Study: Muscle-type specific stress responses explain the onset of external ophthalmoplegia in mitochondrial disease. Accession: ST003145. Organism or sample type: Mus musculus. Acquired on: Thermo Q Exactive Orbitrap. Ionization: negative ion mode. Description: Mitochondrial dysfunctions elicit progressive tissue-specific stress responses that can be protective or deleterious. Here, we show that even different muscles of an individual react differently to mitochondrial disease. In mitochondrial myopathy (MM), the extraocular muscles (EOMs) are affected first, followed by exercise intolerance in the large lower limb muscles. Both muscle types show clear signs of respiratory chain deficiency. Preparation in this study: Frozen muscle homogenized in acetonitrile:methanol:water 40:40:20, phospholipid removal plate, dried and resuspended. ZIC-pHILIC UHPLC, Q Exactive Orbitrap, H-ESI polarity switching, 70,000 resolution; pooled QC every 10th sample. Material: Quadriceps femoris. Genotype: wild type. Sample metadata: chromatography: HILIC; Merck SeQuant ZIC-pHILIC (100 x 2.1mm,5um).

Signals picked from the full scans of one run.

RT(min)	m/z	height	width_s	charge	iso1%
4.43	60.981	7.5e6	5	-	-
4.45	57.976	6.6e5	11	-	-
4.47	189.943	2.1e5	13	-	-
4.49	121.030	4.2e6	32	-	-
4.49	130.051	7.9e5	14	-	-
4.51	61.006	6.3e6	7	-	-
4.51	59.014	2.4e6	5	-	-
4.53	56.996	4.1e6	15	-	-
4.55	134.047	1.2e6	15	-	-
4.57	266.090	2.2e5	11	-	-
4.63	110.976	8.9e5	13	-	-
4.65	59.014	2.6e6	26	-	-
4.65	115.040	2.6e5	6	-	-
4.69	60.021	4.1e5	34	-	-
4.69	163.061	2.6e5	9	-	-
4.81	143.108	3.4e5	32	-	-
4.84	122.968	3.3e6	9	-	-
4.86	90.028	2.9e6	6	-	-
4.86	166.018	4.2e5	26	-	-
4.88	122.033	3.6e5	13	-	-
4.94	103.041	3.9e6	26	-	-
4.94	61.005	3.3e6	5	-	-
4.98	89.022	1.8e6	8	-	-
5.00	56.996	3.7e6	30	-	-
5.00	80.965	4.3e5	29	-	-
5.00	102.056	2.0e5	12	-	-
5.02	250.940	3.3e5	19	-	-
5.04	122.968	3.2e6	59	-	-
5.04	91.040	2.6e5	26	-	-
5.06	85.030	3.4e5	14	-	-
5.08	60.980	5.4e6	3	-	-
5.08	89.002	1.5e6	13	-	-
5.08	100.002	3.2e5	20	-	-
5.12	112.052	5.5e6	14	-	-
5.12	60.021	3.6e5	57	-	-
5.16	89.022	3.2e6	15	-	-
5.18	289.141	1.5e6	16	-	-
5.18	227.202	3.7e5	19	-	-
5.21	89.002	2.7e6	7	-	-
5.21	61.007	1.1e6	6	-	-
5.21	168.067	3.2e5	13	-	-
5.23	61.006	7.8e6	14	-	-
5.23	160.062	1.0e6	22	-	-
5.23	91.668	2.3e5	12	-	-
5.25	196.029	9.1e5	24	-	-
5.31	181.051	1.1e6	27	-	-
5.33	89.047	4.8e6	6	-	-
5.33	60.980	2.9e6	6	-	-
5.35	178.018	3.4e5	26	-	-
5.39	60.980	7.9e6	13	-	-
5.39	237.125	5.2e5	16	-	-
5.43	187.038	3.8e5	12	-	-
5.45	256.236	3.6e5	13	-	-
5.47	85.030	3.7e5	13	-	-
5.49	186.046	4.9e6	46	1	11
5.51	61.006	6.6e6	9	-	-
5.51	165.075	9.1e5	16	-	-
5.51	305.037	7.3e5	18	-	-
5.52	265.044	1.5e6	14	-	-
5.52	371.009	3.9e5	15	-	-
5.54	60.980	6.7e6	6	-	-
5.54	89.046	4.6e6	7	-	-
5.54	173.007	4.6e5	5	-	-
5.54	92.032	4.4e5	14	-	-
5.56	111.020	3.9e6	14	-	-
5.56	243.062	2.4e6	16	-	-
5.56	87.045	5.7e5	9	-	-
5.58	91.040	8.0e6	6	-	-
5.58	135.066	7.8e6	8	1	7
5.58	89.002	6.5e6	5	-	-
5.60	89.048	7.7e6	5	-	-
5.62	89.016	1.4e6	23	-	-
5.62	327.045	4.5e5	14	-	-
5.62	88.041	4.2e5	14	-	-
5.62	333.094	4.1e5	11	-	-
5.64	71.014	2.3e6	32	-	-
5.66	89.047	8.1e6	13	-	-
5.66	225.098	1.1e6	12	-	-
5.68	189.058	1.3e6	14	-	-
5.72	129.056	5.3e5	121	-	-
5.72	188.061	4.7e5	9	-	-
5.76	89.003	7.9e6	11	-	-
5.76	92.032	5.8e5	9	-	-
5.78	89.029	3.5e6	15	-	-
5.80	87.009	2.6e6	33	-	-
5.80	59.997	3.0e5	8	-	-
5.82	60.980	5.9e6	8	-	-
5.82	179.056	3.7e6	20	-	-
5.84	201.038	1.1e6	22	-	-
5.84	187.048	5.6e5	27	-	-
5.84	173.007	5.3e5	18	-	-
5.84	129.019	5.2e5	60	-	-
5.88	89.031	2.5e6	6	-	-
5.89	89.015	1.9e6	13	-	-
5.89	89.034	1.5e6	14	-	-
5.89	89.035	1.4e6	11	-	-
5.91	89.003	7.5e6	3	-	-
5.91	60.981	5.3e6	5	-	-
5.91	129.017	2.0e6	34	-	-
5.91	89.030	2.0e6	18	-	-
